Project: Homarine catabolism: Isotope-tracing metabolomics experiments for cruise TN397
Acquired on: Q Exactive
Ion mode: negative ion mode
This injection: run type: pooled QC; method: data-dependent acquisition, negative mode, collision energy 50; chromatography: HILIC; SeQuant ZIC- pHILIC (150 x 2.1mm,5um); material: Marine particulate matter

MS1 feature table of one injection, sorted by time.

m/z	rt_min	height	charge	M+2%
61.017	6.43	3.9e5	-	-
105.045	6.45	4.2e5	-	-
81.045	6.45	4.2e5	-	-
82.029	6.45	3.9e5	-	-
61.017	6.45	2.9e5	-	-
122.035	6.45	2.5e5	-	-
106.980	6.45	2.4e5	-	-
125.990	6.45	1.3e5	-	-
198.078	6.45	1.1e5	-	-
79.956	6.46	3.1e5	-	-
61.996	6.48	2.6e5	-	-
369.061	6.48	1.4e5	-	-
81.045	6.49	3.6e5	-	-
87.044	6.51	3.3e5	-	-
80.964	6.51	2.8e5	-	-
85.028	6.52	2.3e5	-	-
159.029	6.52	1.2e5	-	-
111.019	6.54	3.2e5	-	-
76.987	6.54	1.5e5	-	-
82.029	6.54	2.9e5	-	-
61.017	6.54	3.4e5	-	-
91.021	6.54	1.6e5	-	-
61.001	6.54	1.1e5	-	-
143.107	6.57	7.7e4	-	-
119.060	6.58	9.2e4	-	-
124.051	6.59	5.4e5	-	-
163.062	6.59	5.3e5	1	-
105.045	6.59	5.2e5	-	-
123.055	6.59	5.1e5	-	-
118.040	6.59	5.1e5	-	-
134.035	6.59	5.0e5	-	-
136.051	6.59	5.0e5	1	-
131.035	6.59	4.9e5	1	21
148.051	6.59	4.5e5	1	-
66.008	6.59	4.5e5	-	-
135.067	6.59	4.2e5	-	-
147.067	6.59	4.1e5	1	-
95.024	6.59	4.1e5	-	-
108.056	6.59	4.0e5	-	-
130.040	6.59	4.0e5	-	-
122.035	6.59	3.8e5	-	-
150.066	6.59	3.5e5	1	-
97.040	6.59	3.4e5	-	-
159.067	6.59	3.2e5	-	-
112.051	6.59	2.9e5	-	-
171.067	6.59	2.9e5	1	-
157.051	6.59	2.8e5	-	-
138.066	6.59	2.6e5	-	-
90.009	6.59	2.5e5	-	-
108.019	6.59	2.3e5	-	-
134.071	6.59	2.2e5	-	-
162.067	6.59	2.2e5	-	-
146.071	6.59	2.1e5	-	-
175.062	6.59	2.1e5	-	-
177.078	6.59	2.1e5	-	-
186.078	6.59	2.0e5	-	-
84.019	6.59	2.0e5	-	-
144.056	6.59	1.8e5	-	-
173.083	6.59	1.8e5	-	-
189.078	6.59	1.7e5	-	-
149.046	6.59	1.7e5	-	-
243.062	6.59	1.7e5	-	-
172.062	6.59	1.7e5	-	-
121.040	6.59	1.7e5	-	-
161.083	6.59	1.7e5	-	-
160.062	6.59	1.6e5	-	-
200.094	6.59	1.5e5	-	-
162.078	6.59	1.3e5	-	-
110.071	6.59	1.3e5	-	-
125.035	6.59	1.2e5	-	-
94.040	6.59	1.2e5	-	-
174.078	6.59	1.2e5	-	-
146.035	6.59	1.2e5	-	-
113.035	6.59	1.2e5	-	-
161.046	6.59	1.2e5	-	-
84.027	6.59	1.1e5	-	-
94.029	6.59	1.1e5	-	-
165.077	6.59	1.1e5	-	-
112.040	6.59	1.1e5	-	-
202.073	6.59	1.1e5	-	-
225.089	6.59	1.1e5	-	-
135.055	6.59	1.0e5	-	-
119.024	6.59	1.0e5	-	-
216.089	6.59	1.0e5	-	-
104.024	6.59	1.0e5	-	-
179.057	6.59	1.0e5	-	-
110.043	6.59	9.7e4	-	-
184.062	6.59	9.5e4	-	-
127.050	6.59	9.2e4	-	-
198.078	6.59	8.9e4	-	-
173.046	6.59	8.7e4	-	-
187.062	6.59	8.6e4	-	-
139.050	6.59	8.5e4	-	-
190.073	6.59	8.4e4	-	-
160.051	6.59	8.3e4	-	-
188.093	6.59	8.2e4	-	-
164.082	6.59	8.1e4	-	-
151.062	6.59	7.8e4	-	-
140.046	6.59	7.7e4	-	-
126.066	6.59	7.5e4	-	-
164.046	6.59	7.5e4	-	-
152.046	6.59	7.5e4	-	-
137.046	6.59	7.5e4	-	-
80.024	6.59	7.1e4	-	-
129.038	6.62	2.6e5	-	-
122.035	6.64	1.6e5	-	-
130.086	6.66	3.7e5	-	-
169.098	6.67	1.4e5	-	-
61.002	6.69	1.7e5	-	-
107.043	6.72	3.5e5	-	-
61.017	6.72	2.5e5	-	-
122.035	6.73	1.8e5	-	-
76.987	6.73	1.5e5	-	-
61.017	6.74	5.5e5	-	-
82.029	6.74	3.0e5	1	-
130.040	6.75	2.7e5	-	-
81.045	6.76	3.3e5	-	-
76.987	6.76	1.5e5	-	-
61.115	6.77	1.6e5	-	-
61.017	6.79	2.3e5	-	-
122.035	6.81	1.9e5	-	-
139.016	6.83	2.6e5	-	-
80.964	6.83	2.9e5	-	-
86.024	6.84	2.1e5	-	-
148.043	6.85	8.5e4	-	-
61.036	6.86	7.1e4	-	-
61.996	6.86	2.4e5	-	-
130.040	6.87	2.9e5	-	-
61.115	6.87	1.6e5	-	-
114.935	6.87	1.6e5	-	-
135.030	6.88	2.9e5	1	-
122.035	6.89	5.5e5	-	-
81.045	6.89	5.4e5	-	-
134.035	6.89	5.0e5	-	-
118.040	6.89	5.0e5	-	-
131.035	6.89	4.9e5	-	-
66.008	6.89	4.8e5	-	-
163.062	6.89	4.7e5	-	-
135.067	6.89	4.4e5	-	-
105.045	6.89	4.3e5	-	-
147.067	6.89	3.8e5	-	-
95.024	6.89	3.6e5	-	-
108.056	6.89	3.1e5	-	-
112.051	6.89	2.9e5	-	-
138.066	6.89	2.7e5	-	-
175.062	6.89	2.6e5	-	-
108.019	6.89	2.5e5	-	-
84.019	6.89	2.4e5	-	-
177.078	6.89	2.3e5	-	-
134.071	6.89	2.1e5	-	-
160.062	6.89	1.9e5	-	-
162.067	6.89	1.9e5	-	-
179.057	6.89	1.8e5	-	-
149.046	6.89	1.6e5	-	-
172.957	6.89	1.6e5	-	-
189.078	6.89	1.5e5	-	-
125.035	6.89	1.4e5	-	-
161.045	6.89	1.4e5	-	-
94.040	6.89	1.4e5	-	-
173.083	6.89	1.4e5	-	-
119.024	6.89	1.4e5	-	-
148.062	6.89	1.3e5	-	-
202.073	6.89	1.3e5	-	-
110.071	6.89	1.3e5	-	-
112.040	6.89	1.3e5	-	-
135.055	6.89	1.3e5	-	-
87.008	6.89	1.2e5	-	-
172.062	6.89	1.2e5	-	-
162.078	6.89	1.2e5	-	-
161.083	6.89	1.2e5	-	-
200.094	6.89	1.2e5	-	-
152.046	6.89	1.1e5	-	-
151.062	6.89	1.1e5	-	-
140.046	6.89	1.1e5	-	-
109.051	6.89	1.1e5	-	-
164.046	6.89	1.0e5	-	-
139.050	6.89	9.9e4	-	-
191.093	6.89	9.9e4	-	-
72.992	6.89	9.6e4	-	-
137.046	6.89	9.4e4	-	-
149.082	6.89	9.1e4	-	-
174.078	6.89	9.0e4	-	-
115.050	6.89	8.8e4	-	-
225.089	6.89	8.8e4	-	-
184.062	6.89	8.6e4	-	-
138.030	6.89	8.6e4	-	-
122.071	6.89	7.9e4	-	-
94.004	6.89	7.9e4	-	-
165.078	6.89	7.9e4	-	-
216.089	6.89	7.8e4	-	-
204.088	6.89	7.5e4	-	-
96.008	6.89	7.5e4	-	-
164.082	6.89	7.5e4	-	-
99.055	6.89	7.1e4	-	-
80.964	6.91	2.7e5	-	-
121.051	6.93	2.1e5	-	-
61.017	6.95	5.5e5	-	-
121.051	6.95	2.3e5	-	-
122.035	6.95	1.8e5	-	-
76.987	6.95	1.3e5	-	-
61.017	6.99	4.9e5	-	-
96.969	6.99	2.9e5	-	-
132.056	7.01	4.7e5	-	-
298.957	7.03	1.1e5	-	-
74.993	7.04	8.5e4	-	-
76.987	7.07	1.4e5	-	-
81.045	7.07	3.2e5	-	-
61.017	7.07	2.4e5	-	-
80.964	7.07	2.8e5	-	-
125.994	7.07	1.7e5	-	-
126.986	7.08	3.2e5	-	-
137.940	7.10	2.3e5	-	-
172.062	7.10	8.5e4	-	-
135.067	7.11	1.1e5	-	-
121.051	7.11	3.6e5	-	-
122.035	7.11	2.0e5	-	-
112.051	7.11	7.2e4	-	-
81.045	7.11	4.6e5	-	-
107.043	7.11	3.4e5	-	-
105.045	7.11	3.4e5	-	-
133.051	7.11	3.0e5	-	-
66.008	7.11	1.9e5	-	-
76.987	7.11	1.1e5	-	-
146.071	7.11	1.0e5	-	-
173.083	7.11	8.9e4	-	-
198.078	7.11	7.5e4	-	-
61.017	7.12	3.9e5	-	-
61.001	7.12	1.7e5	-	-
61.115	7.13	1.5e5	-	-
126.986	7.14	2.7e5	-	-
61.017	7.14	5.1e5	-	-
337.906	7.14	7.7e4	-	-
85.028	7.16	1.9e5	-	-
162.041	7.16	1.9e5	-	-
122.035	7.17	1.6e5	-	-
122.035	7.19	1.8e5	-	-
79.956	7.19	8.2e4	-	-
137.940	7.20	2.1e5	-	-
61.017	7.25	4.7e5	-	-
74.993	7.27	1.3e5	-	-
121.051	7.27	4.9e5	-	-
112.050	7.27	9.5e4	-	-
160.062	7.27	8.9e4	-	-
61.017	7.27	4.4e5	-	-
80.964	7.29	3.2e5	-	-
137.940	7.29	2.4e5	-	-
252.884	7.30	2.0e5	-	-
114.935	7.30	1.4e5	-	-
61.017	7.32	5.3e5	-	-
131.035	7.32	3.7e5	-	-
105.045	7.32	3.5e5	-	-
133.051	7.32	3.5e5	-	-
136.051	7.32	3.2e5	-	-
123.055	7.32	3.1e5	1	-
163.062	7.32	2.9e5	-	-
122.035	7.32	2.8e5	-	-
147.067	7.32	2.7e5	-	-
66.008	7.32	2.5e5	-	-
135.067	7.32	2.1e5	-	-
108.056	7.32	2.1e5	-	-
175.062	7.32	1.7e5	-	-
186.078	7.32	1.4e5	-	-
162.067	7.32	1.3e5	-	-
134.071	7.32	1.3e5	-	-
177.078	7.32	1.2e5	-	-
172.062	7.32	1.2e5	-	-
160.062	7.32	1.2e5	-	-
149.046	7.32	1.1e5	-	-
84.019	7.32	1.1e5	-	-
189.078	7.32	1.1e5	-	-
179.057	7.32	9.7e4	-	-
121.040	7.32	9.5e4	-	-
112.040	7.32	8.3e4	-	-
151.062	7.32	8.3e4	-	-
202.073	7.32	8.2e4	-	-
119.024	7.32	7.7e4	-	-
84.027	7.32	7.2e4	-	-
200.094	7.32	7.2e4	-	-
174.078	7.32	7.2e4	-	-
146.071	7.33	9.4e4	-	-
112.051	7.33	9.0e4	-	-
61.017	7.33	3.0e5	-	-
74.993	7.34	1.1e5	-	-
81.045	7.36	3.6e5	-	-
76.987	7.37	1.4e5	-	-
80.953	7.40	1.1e5	-	-
248.766	7.40	9.2e4	-	-
94.931	7.40	8.7e4	-	-
61.001	7.41	1.5e5	-	-
78.955	7.41	1.2e5	-	-
76.987	7.41	1.5e5	-	-
91.021	7.43	1.9e5	-	-
167.057	7.44	1.3e5	-	-
168.049	7.44	1.1e5	-	-
80.954	7.45	2.0e5	-	-
78.954	7.45	1.6e5	-	-
80.877	7.46	2.4e5	-	-
78.881	7.46	2.0e5	-	-
203.082	7.46	8.0e4	-	-
80.878	7.47	1.1e5	-	-
78.881	7.47	8.0e4	-	-
80.903	7.47	8.3e4	-	-
235.911	7.48	4.5e5	-	-
237.909	7.48	2.3e5	-	-
233.913	7.48	2.0e5	-	-
61.002	7.49	2.0e5	-	-
87.044	7.51	3.0e5	-	-
125.035	7.51	9.4e4	-	-
61.017	7.52	4.8e5	-	-
135.067	7.52	1.1e5	-	-
121.051	7.52	3.9e5	-	-
145.051	7.52	3.7e5	-	-
82.029	7.52	3.1e5	-	-
123.055	7.52	2.7e5	-	-
133.051	7.52	2.7e5	-	-
80.877	7.52	2.6e5	-	-
122.035	7.52	2.3e5	-	-
150.066	7.52	1.9e5	-	-
66.008	7.52	1.9e5	-	-
65.997	7.52	1.5e5	-	-
76.987	7.52	1.4e5	-	-
108.019	7.52	1.4e5	-	-
134.071	7.52	1.1e5	-	-
144.056	7.52	1.1e5	-	-
69.008	7.52	1.0e5	-	-
175.062	7.52	9.7e4	-	-
172.062	7.52	9.3e4	-	-
177.078	7.52	9.0e4	-	-
149.046	7.52	8.2e4	-	-
137.035	7.52	8.0e4	-	-
96.976	7.53	4.2e5	-	-
89.013	7.54	9.7e4	-	-
90.009	7.54	1.7e5	-	-
61.115	7.55	2.6e5	-	-
74.992	7.55	1.1e5	-	-
80.877	7.56	2.5e5	-	-
78.881	7.56	2.3e5	-	-
80.953	7.56	2.2e5	-	-
305.679	7.59	9.5e4	-	-
61.001	7.60	3.9e5	-	-
78.881	7.60	2.5e5	-	-
78.955	7.60	1.1e5	-	-
78.931	7.60	8.4e4	-	-
80.953	7.61	2.1e5	-	-
78.954	7.61	1.8e5	-	-
61.017	7.61	5.2e5	-	-
80.955	7.61	1.3e5	-	-
116.933	7.61	7.2e4	-	-
61.115	7.61	2.4e5	-	-
80.929	7.62	1.1e5	-	-
80.728	7.62	8.0e4	-	-
81.104	7.62	7.7e4	-	-
79.099	7.62	7.3e4	-	-
61.036	7.63	8.8e4	-	-
89.013	7.67	7.8e4	-	-
114.019	7.67	7.6e4	-	-
61.115	7.68	2.6e5	-	-
74.993	7.69	1.3e5	-	-
264.737	7.69	7.8e4	-	-
160.842	7.70	1.4e5	-	-
205.900	7.70	7.3e4	-	-
80.902	7.71	9.8e4	-	-
301.889	7.71	3.2e5	-	-
303.887	7.71	2.5e5	-	-
222.765	7.71	7.9e4	-	-
61.001	7.72	2.3e5	-	-
143.107	7.73	1.0e5	-	-
162.840	7.73	8.4e4	-	-
80.930	7.73	7.2e4	-	-
61.017	7.74	5.1e5	-	-
78.881	7.74	1.9e5	-	-
80.953	7.74	1.4e5	-	-
92.049	7.74	8.2e4	-	-
61.017	7.75	3.7e5	-	-
61.115	7.76	2.7e5	-	-
208.110	7.76	1.3e5	-	-
81.104	7.76	8.3e4	-	-
79.099	7.76	7.2e4	-	-
63.999	7.77	7.6e4	-	-
96.911	7.78	7.8e4	-	-
182.824	7.79	1.3e5	-	-
80.902	7.80	1.1e5	-	-
78.905	7.80	9.3e4	-	-
80.728	7.80	8.0e4	-	-
91.021	7.81	1.7e5	-	-
121.029	7.81	9.9e4	-	-
158.844	7.81	7.6e4	-	-
78.881	7.82	1.9e5	-	-
80.953	7.82	2.4e5	-	-
78.954	7.82	2.0e5	-	-
94.913	7.82	8.1e4	-	-
303.681	7.84	1.8e5	-	-
122.035	7.84	1.9e5	-	-
90.009	7.84	1.6e5	-	-
172.062	7.84	8.1e4	-	-
161.083	7.84	7.5e4	-	-
80.877	7.86	3.6e5	-	-
78.881	7.86	3.0e5	-	-
61.115	7.86	1.9e5	-	-
94.931	7.86	1.0e5	-	-
